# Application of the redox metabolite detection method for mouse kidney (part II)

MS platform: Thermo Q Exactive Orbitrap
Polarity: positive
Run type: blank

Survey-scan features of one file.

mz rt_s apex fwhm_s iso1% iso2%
282.221 331 1.5e5 52 - -
324.217 331 1.2e5 18 - -
126.053 331 1.2e5 10 - -
141.091 333 2.2e5 53 - -
139.112 333 2.0e5 9 - -
160.120 333 1.6e5 27 - -
157.122 333 1.4e5 24 - -
166.975 333 1.3e5 13 - -
135.080 333 1.2e5 27 - -
271.132 333 1.2e5 15 - -
212.011 334 4.9e5 13 - -
476.395 334 2.5e5 22 - -
256.059 334 1.7e5 19 - -
157.134 334 1.6e5 62 - -
332.005 334 1.6e5 12 - -
97.991 334 1.3e5 15 - -
246.153 334 9.7e4 12 - -
292.285 334 8.1e4 7 - -
572.489 336 4.4e5 25 46 -
656.581 336 1.9e5 15 50 -
177.148 336 1.6e5 27 - -
215.139 336 1.5e5 28 - -
380.337 336 1.2e5 13 - -
902.817 337 4.2e5 58 - -
182.097 337 3.6e5 88 - -
280.162 337 2.4e5 32 - -
656.754 337 2.3e5 25 - -
518.433 337 1.9e5 19 - -
465.377 337 1.6e5 37 - -
315.177 337 1.5e5 28 - -
142.098 337 1.4e5 19 - -
238.164 337 1.3e5 10 - -
344.170 337 1.2e5 19 - -
848.769 339 2.0e5 62 - -
869.338 339 1.8e5 12 - -
824.768 339 1.5e5 47 - -
271.151 339 1.4e5 28 - -
794.723 339 1.3e5 57 - -
836.768 339 1.2e5 35 - -
212.177 340 5.5e5 18 - -
